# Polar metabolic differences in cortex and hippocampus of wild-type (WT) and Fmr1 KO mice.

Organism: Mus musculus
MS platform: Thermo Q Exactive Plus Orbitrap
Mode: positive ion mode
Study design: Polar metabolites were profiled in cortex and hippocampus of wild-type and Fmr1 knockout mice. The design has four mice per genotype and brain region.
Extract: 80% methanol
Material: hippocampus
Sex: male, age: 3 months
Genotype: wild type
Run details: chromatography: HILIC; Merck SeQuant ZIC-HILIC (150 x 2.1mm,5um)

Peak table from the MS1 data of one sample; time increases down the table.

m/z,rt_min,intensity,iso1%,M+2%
132.011,2.72,8.3e4,-,-
277.199,2.72,8.1e4,-,-
310.112,2.72,8.0e4,-,-
234.077,2.72,7.8e4,-,-
341.397,2.72,7.7e4,-,-
76.076,2.72,6.7e4,-,-
155.081,2.72,6.4e4,-,-
102.055,2.72,6.3e4,-,-
211.108,2.72,4.9e4,-,-
265.272,2.74,1.3e5,-,-
192.138,2.74,1.1e5,-,-
142.097,2.74,1.0e5,-,-
172.169,2.74,8.7e4,-,-
144.138,2.74,7.3e4,-,-
213.094,2.74,6.5e4,-,-
123.079,2.77,2.9e5,-,-
225.131,2.77,1.3e5,-,-
160.097,2.77,1.1e5,-,-
181.097,2.77,6.1e4,-,-
530.529,2.79,1.1e6,39,-
110.060,2.79,2.4e5,-,-
81.045,2.79,1.0e5,-,-
241.154,2.79,9.9e4,-,-
388.342,2.82,1.4e5,-,-
262.253,2.82,1.3e5,-,-
528.513,2.82,1.3e5,-,-
368.425,2.82,1.1e5,-,-
130.032,2.84,1.9e5,-,-
84.509,2.84,1.0e5,-,-
150.055,2.84,8.6e4,-,-
157.079,2.86,1.0e6,-,-
243.185,2.86,1.6e5,-,-
154.086,2.86,1.5e5,-,-
115.123,2.86,1.4e5,-,-
169.133,2.86,1.3e5,-,-
94.065,2.86,1.2e5,-,-
123.012,2.89,5.5e5,-,-
204.069,2.89,1.9e5,-,-
89.071,2.89,1.9e5,-,-
354.409,2.89,1.8e5,-,-
142.123,2.89,1.7e5,-,-
212.091,2.89,1.3e5,-,-
81.618,2.89,1.2e5,-,-
70.066,2.89,1.1e5,-,-
161.092,2.89,1.0e5,-,-
123.076,2.91,2.6e5,-,-
270.315,2.91,1.9e5,-,-
237.164,2.91,1.3e5,-,-
202.107,2.94,1.9e5,-,-
81.017,2.94,7.1e4,-,-
79.042,2.96,3.7e5,-,-
123.036,2.96,3.6e5,-,-
203.183,2.96,2.0e5,-,-
785.500,2.96,1.7e5,-,-
280.162,2.96,9.8e4,-,-
123.071,2.98,5.1e5,-,-
123.038,2.98,4.0e5,-,-
86.097,3.01,7.3e5,-,-
81.034,3.01,1.4e5,-,-
123.065,3.03,1.0e6,-,-
78.034,3.03,4.8e5,-,-
235.119,3.03,3.5e5,-,-
768.551,3.03,1.7e5,-,-
89.079,3.03,1.6e5,-,-
119.060,3.06,9.3e5,-,-
607.336,3.06,5.2e5,46,-
193.133,3.06,1.4e5,-,-
79.042,3.08,4.5e5,-,-
285.334,3.08,3.5e5,-,-
112.076,3.08,1.4e5,-,-
299.350,3.08,1.1e5,-,-
154.069,3.10,2.0e5,-,-
146.980,3.13,9.9e5,-,-
136.039,3.13,9.7e5,-,-
279.093,3.13,9.6e5,-,-
167.093,3.13,4.1e5,-,-
200.201,3.13,3.6e5,-,-
340.393,3.13,3.4e5,-,-
154.050,3.13,2.3e5,-,-
354.409,3.13,1.7e5,-,-
193.108,3.13,1.5e5,-,-
84.509,3.13,1.1e5,-,-
170.092,3.15,5.5e5,-,-
105.045,3.15,4.0e5,-,-
344.181,3.15,2.3e5,-,-
176.092,3.15,1.3e5,-,-
262.074,3.15,9.9e4,-,-
130.086,3.18,7.9e5,-,-
256.300,3.18,3.0e5,-,-
199.108,3.18,1.6e5,-,-
367.142,3.18,1.2e5,-,-
144.065,3.20,5.5e5,-,-
312.362,3.20,1.9e5,-,-
125.071,3.20,1.7e5,-,-
120.066,3.20,1.4e5,-,-
293.106,3.20,8.7e4,-,-
148.097,3.22,4.0e5,-,-
531.350,3.22,1.7e5,-,-
368.425,3.22,1.1e5,-,-
763.530,3.22,1.0e5,-,-
